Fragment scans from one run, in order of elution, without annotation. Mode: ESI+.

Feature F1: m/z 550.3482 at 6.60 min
104.1079 5
120.9670 6
125.0009 9
155.0087 8
184.0730 100
185.0740 8
195.0017 11
207.9980 12
227.9375 8
250.8848 5
256.9366 9
283.9620 9
285.8943 5
305.9035 5
306.9051 9
312.9583 10
324.9131 6
341.3029 58
342.3067 17
354.3027 5
361.9262 5
362.9289 8
443.2510 10
444.2603 6
461.2611 52
462.2628 16
548.2904 13
548.3638 8

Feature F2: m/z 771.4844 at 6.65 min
120.1055 2
165.0513 3
165.0947 2
173.0549 2
184.0718 2
197.1629 3
341.2177 2
344.1467 2
375.2513 3
403.1056 2
419.1830 3
436.6906 3
466.8440 2
469.2178 2
477.2260 3
495.0364 2
509.3259 2
530.1844 2
546.6454 2
551.1581 2
575.1575 2
595.3441 2
597.0914 2
621.1931 2
627.1624 2
642.5329 2
769.9437 2
771.4826 100

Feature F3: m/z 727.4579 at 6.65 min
133.0866 3
155.0886 2
167.1109 2
169.0256 2
177.1159 2
178.1172 2
184.0696 3
188.8895 2
198.1326 2
201.1180 2
243.1204 2
334.8769 2
341.1773 2
365.9008 2
420.2821 2
435.1881 3
453.2735 2
455.1425 2
468.4560 2
497.0065 2
519.2249 2
532.3699 2
535.9468 2
583.4438 2
615.7899 2
641.3510 2
725.4901 3
727.4567 100

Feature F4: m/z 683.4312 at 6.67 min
165.0948 1
170.0911 2
179.1215 1
180.1205 1
184.0713 2
185.0788 2
209.1173 2
215.0923 2
231.1022 2
244.1412 1
248.2268 2
299.9024 1
331.2276 1
359.1453 1
363.2480 1
363.9416 2
368.8803 1
374.9178 1
404.3570 1
415.2443 2
451.2825 1
476.8266 1
519.6191 2
622.0240 2
663.4463 2
677.2321 2
681.9198 1
683.4323 100

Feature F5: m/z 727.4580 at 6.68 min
134.0893 1
184.0709 3
189.1109 1
211.1372 1
217.1203 1
238.1591 1
247.2152 2
293.2308 1
305.9254 1
331.0322 1
334.2697 1
427.2959 1
439.9783 1
447.2479 2
448.3736 1
548.4176 1
549.0462 2
576.2880 1
637.9962 1
639.7296 1
644.2977 1
654.0521 1
674.2812 1
712.7102 1
723.1064 2
723.8603 2
724.5137 1
727.4581 100

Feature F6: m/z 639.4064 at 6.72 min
91.0573 1
111.0403 1
152.0539 2
165.0976 1
166.0950 1
175.1506 1
181.1598 1
184.0738 4
200.1580 1
206.9442 1
215.0924 1
230.8357 1
240.1018 1
248.2175 1
249.2092 1
258.1580 1
271.9824 1
292.2324 2
328.1875 1
347.1624 1
477.2287 1
507.8021 1
553.2948 1
564.1984 1
565.0580 1
625.6751 1
629.6940 1
639.4063 100

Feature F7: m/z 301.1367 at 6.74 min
72.0367 5
112.9887 9
118.9201 6
136.9306 25
147.1145 5
154.9391 18
157.1821 6
158.1869 13
159.1945 9
162.9443 6
171.0087 4
172.9478 9
180.9541 6
184.0701 6
184.2059 5
186.2170 9
187.2260 19
192.9532 5
201.1723 5
210.9664 14
225.8815 5
228.9712 6
246.9788 6
250.9085 5
273.1501 4
298.3416 16
299.3449 100
301.1392 9

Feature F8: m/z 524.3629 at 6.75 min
104.1057 15
124.9982 5
184.0711 100
185.0735 5
258.1064 3
341.2996 10
506.3520 4
524.3636 20

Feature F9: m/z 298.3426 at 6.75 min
91.0561 1
94.9821 1
95.0868 1
115.9578 1
117.9567 1
130.9561 1
137.0976 1
139.9941 1
140.9967 1
156.1723 4
158.1886 22
159.1915 4
163.9479 1
184.2034 3
184.2237 2
185.2082 1
186.2181 23
187.2212 1
188.2238 1
193.9333 1
207.8719 2
219.8705 1
222.1874 1
223.8884 1
228.9852 1
240.1051 1
275.0984 1
298.3419 100

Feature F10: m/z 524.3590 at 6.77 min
104.1051 26
124.9971 7
184.0697 100
185.0718 6
258.1025 3
341.2951 5
506.3454 4
524.3569 25

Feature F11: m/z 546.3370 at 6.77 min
104.1046 24
133.0817 4
146.9782 18
165.0875 2
177.1072 2
247.1990 8
291.2227 5
341.2957 17
342.3004 3
403.2210 2
443.2417 2
477.2181 2
487.2653 100
488.2678 28
489.2701 6
506.3445 3
507.3511 2
543.3228 2
546.3367 18

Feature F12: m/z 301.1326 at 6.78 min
93.0459 8
104.1037 24
112.9881 42
118.9181 15
124.9976 11
136.9278 37
139.0296 9
154.9407 7
158.1842 9
162.9422 43
163.0102 10
163.9478 11
166.0568 9
167.0397 10
180.9529 8
184.0682 73
185.0722 13
186.2182 11
187.2183 14
192.9534 20
198.9597 9
210.9615 12
228.9741 18
236.9763 11
240.0197 10
240.0937 12
298.3363 18
299.3417 100

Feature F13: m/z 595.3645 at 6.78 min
104.1039 3
140.0644 1
155.0643 2
170.0875 1
171.0584 1
184.0674 2
199.0863 1
200.0955 1
230.1046 2
243.1120 1
244.1163 1
298.8955 1
300.1649 1
317.1042 1
319.1292 1
331.1671 1
341.2937 1
375.9615 1
380.1178 1
422.6583 1
478.8257 1
489.3568 1
509.2596 1
510.2630 1
523.2654 1
537.2800 1
541.2464 1
595.3629 100

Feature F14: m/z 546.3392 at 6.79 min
104.1049 39
105.1083 2
121.0617 3
133.0817 5
146.9781 22
147.0762 3
165.0855 3
184.0679 3
209.1105 2
247.1989 6
291.2240 6
341.2949 24
342.2979 6
443.2416 4
487.2669 100
488.2697 23
489.2716 4
506.3470 3
507.3473 2
546.3381 11

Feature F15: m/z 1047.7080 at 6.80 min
104.1049 12
184.0689 24
506.3450 6
524.3575 100
525.3605 30
526.3632 5
1047.7089 12

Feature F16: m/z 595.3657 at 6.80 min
104.1038 1
155.0625 1
167.0402 1
169.0817 1
171.0607 1
184.0688 3
200.0969 1
209.1210 1
222.0161 1
243.1102 1
247.1980 1
259.1076 1
261.0309 1
280.8769 1
282.1522 1
284.1527 1
301.1291 2
317.1068 1
325.9950 1
340.9454 1
357.9574 1
382.1523 1
383.2061 1
509.2557 1
524.3576 1
554.5897 1
592.4020 1
595.3659 100

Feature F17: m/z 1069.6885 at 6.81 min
104.1044 35
105.1079 5
184.0676 8
487.2662 39
488.2708 8
489.2663 4
513.7914 2
524.3541 11
525.3585 3
538.3712 4
539.3745 3
543.3304 2
546.3380 100
547.3420 30
548.3425 5
627.4629 2
805.4968 2
982.5664 2
1069.6826 17

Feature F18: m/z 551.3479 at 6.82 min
95.0846 1
98.9841 2
104.1061 2
126.0630 1
155.0080 3
155.0731 1
156.0743 1
173.0188 2
184.0719 5
186.0830 1
199.0906 1
200.0967 1
240.0965 1
259.1090 1
271.1508 1
281.9998 1
287.1411 1
293.2795 1
334.3011 1
341.2981 1
367.3156 12
368.3174 4
380.3131 1
465.2417 1
506.3547 3
524.3608 1
526.2526 1
551.3485 100

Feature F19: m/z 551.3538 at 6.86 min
97.1057 2
98.9851 6
104.1048 2
106.0512 4
107.0865 2
110.1059 2
123.1167 3
124.9980 3
155.0100 10
173.0195 15
184.0729 59
185.0759 4
196.0458 2
199.0992 2
242.0456 3
260.0518 5
275.2748 3
293.2818 7
294.2878 2
334.3169 2
367.3188 59
368.3221 22
369.3252 3
380.3136 9
381.3177 4
425.2103 3
447.2834 4
551.3531 100

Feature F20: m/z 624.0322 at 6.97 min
331.9535 2
393.9688 4
413.9741 2
415.9710 2
455.9871 2
475.9932 3
477.9884 5
540.0048 13
558.0139 5
622.0283 100
624.0320 3

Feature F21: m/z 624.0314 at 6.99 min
331.9534 3
393.9691 3
413.9745 2
455.9859 3
475.9928 3
477.9876 5
540.0045 12
558.0150 5
622.0284 100
624.0317 2

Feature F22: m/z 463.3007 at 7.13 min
95.0906 8
126.0325 8
133.0635 9
133.1048 9
134.9920 10
136.1306 10
137.0994 9
141.9572 8
153.1687 8
187.1507 12
197.0207 17
204.9901 8
213.0415 8
213.1262 9
242.0710 8
265.2678 9
267.9454 9
293.2973 12
294.3124 43
294.3565 9
302.9498 8
324.2430 10
336.0202 8
377.2038 8
392.2900 8
393.4781 8
460.3389 8
463.2985 100

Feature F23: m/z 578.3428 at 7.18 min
98.9817 23
109.0966 15
119.0901 14
155.0125 14
157.0130 17
163.1501 22
173.0220 37
175.0138 16
193.1235 16
201.1285 15
215.1400 19
219.1724 27
227.0461 17
247.2382 15
257.1624 14
260.1647 25
302.1396 18
393.0864 100
393.3326 73
394.0856 15
394.3390 41
406.3299 19
411.1149 17
465.2363 34
473.2308 15
525.1829 41
526.1774 27
576.4254 26

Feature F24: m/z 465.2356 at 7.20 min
149.9460 2
161.0962 5
169.0271 3
177.0868 2
187.9373 2
191.9532 2
203.0084 3
214.0122 2
221.0156 2
221.9681 2
238.0610 2
256.7801 2
294.2331 2
294.3133 8
295.3167 2
309.1223 5
310.1279 2
353.1096 2
369.4189 2
379.1607 2
409.1743 19
410.1790 3
411.1876 3
413.3226 2
428.7682 2
428.9782 2
463.2928 5
465.2370 100

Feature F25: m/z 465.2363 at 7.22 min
98.0689 2
113.0158 2
121.1053 3
155.9910 2
161.0960 8
179.1056 2
184.0677 3
248.0484 2
288.9680 2
294.3163 6
295.3174 6
309.1222 5
311.1243 2
321.1436 2
323.1031 2
332.1327 3
353.1128 3
355.2168 2
365.6920 2
379.1613 3
380.7833 2
405.3439 2
409.1737 16
410.1770 5
411.1932 2
448.3106 3
463.3021 4
465.2368 100

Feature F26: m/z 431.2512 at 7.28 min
119.0843 59
133.0655 44
142.0567 61
145.0934 38
153.0236 41
155.9910 33
160.9025 33
166.0949 33
182.9755 34
188.0381 39
191.0068 35
207.2417 36
233.9386 39
257.1592 43
282.3128 34
305.8108 40
315.2646 34
321.2350 61
321.2622 45
336.1731 59
337.2681 41
373.1899 58
374.2353 34
374.9832 34
391.2258 33
392.1739 35
423.7368 40
431.2493 100

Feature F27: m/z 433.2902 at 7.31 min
97.9705 8
113.0116 7
121.1031 7
144.0872 7
145.0629 6
148.9788 8
155.0693 8
160.0313 7
161.1017 7
183.0509 7
191.0071 7
200.1046 8
223.0445 8
227.0345 7
243.0492 7
254.1368 7
292.1189 6
293.1137 8
293.1424 7
306.8267 6
309.2024 14
323.2666 7
353.7563 8
356.1756 7
391.2416 7
401.2442 7
431.2565 13
433.2903 100

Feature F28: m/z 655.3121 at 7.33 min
124.0831 17
175.0151 19
181.0250 39
184.0807 19
185.0762 21
217.1613 14
227.0511 21
231.0733 15
281.1818 14
283.1061 17
284.1105 19
286.2509 16
313.1167 50
342.3939 15
359.2472 14
369.1827 38
369.2242 17
370.1835 15
441.2386 16
463.6629 19
487.1212 14
499.2338 15
543.1898 98
544.1957 30
582.3500 21
599.2480 80
600.2551 24
655.3095 100

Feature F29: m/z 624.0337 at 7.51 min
331.9529 2
393.9682 3
413.9755 2
455.9857 3
475.9926 3
477.9887 5
540.0050 12
558.0143 4
622.0287 100
624.0320 2

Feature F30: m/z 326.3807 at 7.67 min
184.2056 5
186.2221 50
187.2246 6
326.3796 100

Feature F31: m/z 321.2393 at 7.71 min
95.0861 42
107.0859 53
109.0635 48
119.0839 41
120.9566 47
136.0497 48
136.0889 42
143.0820 47
159.0471 42
162.0898 45
165.0949 48
184.2057 39
186.2222 100
188.1173 59
189.8634 40
201.1633 82
208.0409 41
208.8703 41
208.9450 42
211.9757 45
213.0914 45
214.9496 47
217.8884 54
233.1519 54
237.1143 59
272.8779 43
316.9010 41
319.2656 45

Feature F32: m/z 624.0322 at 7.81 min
393.9697 4
413.9740 3
415.9711 3
455.9858 2
475.9916 3
477.9876 5
540.0043 14
541.0071 2
558.0145 5
622.0281 100
624.0319 3

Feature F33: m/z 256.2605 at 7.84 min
70.9547 17
105.0666 25
115.9629 30
117.0657 13
117.9671 18
119.0917 15
156.8884 35
160.1157 13
167.0876 24
173.1349 14
175.1454 27
176.1505 15
176.9667 13
179.1044 15
185.8790 14
191.8806 17
192.9173 14
198.8708 17
199.8581 15
204.8636 27
207.0401 14
210.8842 28
214.2493 14
225.8828 21
226.9668 17
235.8930 18
241.1857 13
256.2606 100

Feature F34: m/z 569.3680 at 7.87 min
104.1051 34
125.9737 55
129.9649 47
131.9857 49
139.9936 35
149.9548 35
159.9754 38
183.1331 36
184.0171 52
188.0101 46
202.0310 50
226.1023 36
254.0940 59
263.9468 36
282.1278 95
296.0987 42
301.1371 100
319.1510 62
342.1660 62
343.2198 36
345.2149 42
360.1782 49
379.9125 37
384.3538 56
401.7675 43
437.1451 36
491.2771 48
531.2545 44

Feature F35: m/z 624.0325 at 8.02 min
393.9691 4
413.9747 2
415.9720 2
455.9867 3
475.9921 3
477.9885 5
540.0049 13
541.0060 2
558.0134 5
622.0289 100

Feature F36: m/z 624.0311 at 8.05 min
331.9527 2
393.9703 4
413.9758 2
415.9717 2
455.9860 2
475.9929 3
477.9877 5
540.0046 13
541.0084 2
558.0165 4
622.0287 100
624.0309 2

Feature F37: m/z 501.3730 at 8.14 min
93.0599 8
140.0102 7
149.1294 7
160.9657 8
161.0010 7
172.9767 7
198.9536 9
204.0295 8
217.0151 7
223.8915 7
229.0124 10
229.8645 10
243.1362 7
270.8558 7
275.7092 7
296.2581 8
337.0050 7
351.7369 7
358.2385 7
375.8271 7
381.7811 9
382.1501 8
406.8904 7
435.4500 9
455.3417 8
457.7669 9
483.3677 7
501.3720 100

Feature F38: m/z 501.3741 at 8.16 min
134.9911 8
171.1047 9
183.0617 9
211.0710 11
211.7993 8
212.0916 9
215.1042 8
266.1201 9
268.9193 11
278.2100 9
281.9691 9
282.1428 8
310.8300 14
334.1646 11
359.2248 9
362.7824 8
363.3771 9
366.8220 10
370.7767 9
373.9412 9
381.7926 8
382.7254 9
384.3487 10
391.7846 9
414.7264 8
419.2319 9
499.3718 9
501.3707 100

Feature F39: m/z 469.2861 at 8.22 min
88.1197 5
107.0828 5
112.9662 5
137.0595 21
142.9119 5
147.0786 30
148.0787 8
154.9907 7
155.9797 6
158.0045 6
163.1107 100
164.1126 23
179.1039 20
254.1409 5
309.1472 7
309.9504 5
339.2275 7
343.2164 38
344.2276 8
356.3224 5
363.9649 6
367.2068 5
391.0618 6
405.7284 5
406.2691 6
413.2179 6
445.6631 6
469.2864 85

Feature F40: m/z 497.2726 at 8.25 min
133.0600 16
137.1401 12
157.0315 13
184.0698 63
185.1529 12
198.0470 11
211.7972 12
215.0408 13
217.1564 11
218.1769 12
220.2075 12
241.0924 12
244.1359 12
248.9235 12
258.9244 12
300.9644 12
308.1065 13
352.7593 12
353.1925 11
364.2910 13
375.0183 17
393.0959 18
441.1092 14
441.2086 25
472.0727 11
473.0666 14
478.8167 12
497.2715 100

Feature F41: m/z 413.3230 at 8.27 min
101.9450 9
107.0879 8
109.1021 8
126.9468 9
135.0751 8
142.9655 9
144.9665 8
163.0731 8
168.9946 11
169.0618 8
170.0117 9
172.0054 9
184.0553 9
193.1892 8
209.0972 9
215.0166 8
238.9267 8
243.2444 9
246.1206 8
255.9291 8
263.2353 9
285.0045 9
308.8599 8
310.8438 9
327.1595 8
328.8515 8
333.0462 8
413.3218 100

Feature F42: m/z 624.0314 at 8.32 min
393.9689 5
413.9747 3
415.9708 2
455.9853 3
475.9917 4
477.9896 7
540.0042 17
558.0146 5
622.0284 100
624.0346 3

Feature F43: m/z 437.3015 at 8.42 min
97.1068 10
111.0466 11
112.9995 94
114.0007 10
123.0844 11
129.0587 10
139.0194 12
149.0930 10
153.0508 10
155.0056 11
163.0174 11
169.0262 100
169.0878 10
170.0385 11
184.0232 9
184.0501 13
188.0193 17
189.0252 10
208.9969 12
211.0681 9
214.0269 16
215.9973 10
266.2777 21
284.2904 16
296.1541 16
315.1697 12
339.2492 11
349.0282 10

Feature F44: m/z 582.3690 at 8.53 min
46.0221 7
95.0851 5
98.9822 18
106.0471 9
107.9669 6
112.1204 6
139.9992 6
155.0083 30
173.0214 20
186.0140 6
202.8704 6
228.0723 8
260.0530 8
268.0858 6
302.1482 7
323.3197 6
327.2244 6
329.8293 7
331.0325 6
335.9657 6
342.9348 7
397.3617 100
398.3669 31
398.4498 6
410.3549 19
411.3600 7
477.3193 11
478.3337 6

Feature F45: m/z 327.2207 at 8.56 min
46.0755 38
99.0812 34
109.0962 64
121.0972 43
124.0846 53
128.0549 34
131.0811 34
141.0648 35
142.9931 32
143.0882 44
149.0821 38
149.1355 36
151.0715 35
155.0851 32
169.0838 42
175.1387 36
186.2188 100
187.2189 36
194.8670 31
199.1367 32
209.1614 36
210.8754 49
232.8613 32
265.0933 35
265.8803 34
276.1451 36
287.1967 32
327.2219 32

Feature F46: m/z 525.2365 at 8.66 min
98.1063 5
98.9838 7
104.1058 5
114.0898 4
123.0534 5
149.0322 5
155.0133 5
173.0185 5
184.0712 14
186.0781 5
204.9646 5
231.9243 5
256.1436 5
263.0806 6
304.2626 5
315.1202 5
335.1464 5
339.2859 6
340.2902 5
341.3021 10
342.3094 5
350.3848 4
371.1097 5
372.9654 4
391.1552 6
412.1693 5
449.1908 6
525.2367 100

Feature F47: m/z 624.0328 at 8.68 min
393.9688 3
413.9746 3
415.9702 2
455.9849 3
475.9948 3
477.9880 6
540.0043 13
558.0157 5
622.0286 100
624.0317 3

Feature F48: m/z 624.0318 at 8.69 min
393.9696 3
413.9754 3
455.9878 2
475.9911 3
477.9879 5
540.0040 14
558.0151 4
622.0284 100
624.0332 2

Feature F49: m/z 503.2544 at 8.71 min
119.0884 15
129.0714 8
133.0640 17
134.0697 5
135.0780 6
136.0078 6
143.0844 10
147.0786 6
147.1178 8
156.0917 8
171.1159 37
172.1266 7
175.0143 38
176.0169 6
227.0471 66
228.0500 10
231.0817 6
257.0568 48
258.0573 9
283.1070 52
284.1182 7
313.1195 100
313.1641 7
314.1207 23
353.1511 6
369.1891 10
447.1898 28
448.1927 7

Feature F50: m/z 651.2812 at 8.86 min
119.0882 52
147.1223 69
179.9872 49
184.0736 94
185.0897 50
193.1092 52
204.1486 47
230.0754 46
265.1740 53
301.1328 48
319.1876 50
322.2490 45
325.8738 46
335.1223 52
335.2896 60
337.0231 71
369.2109 69
377.2773 51
389.0483 67
390.0503 47
402.1168 53
410.7768 47
575.4298 49
577.2100 100
595.2234 95
597.2390 55
633.2654 82
648.4812 47

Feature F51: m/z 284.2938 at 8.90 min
115.9665 5
117.0730 5
117.9616 5
126.9648 5
130.1231 13
133.0636 5
136.0240 5
137.1088 5
142.0757 6
158.9068 5
159.1123 6
174.9955 6
176.8833 5
183.0859 5
192.8737 6
202.8719 7
210.8834 8
215.8840 12
220.8744 9
222.0127 6
228.8965 8
230.8736 8
232.8638 9
238.8761 17
256.2630 7
257.2588 5
282.2229 6
284.2926 100

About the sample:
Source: Homo sapiens
Acquired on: maXis
Study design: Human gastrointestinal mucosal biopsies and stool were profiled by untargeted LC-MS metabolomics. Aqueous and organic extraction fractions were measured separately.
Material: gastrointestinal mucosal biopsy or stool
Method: organic extract, maXis
Title: Human dataset
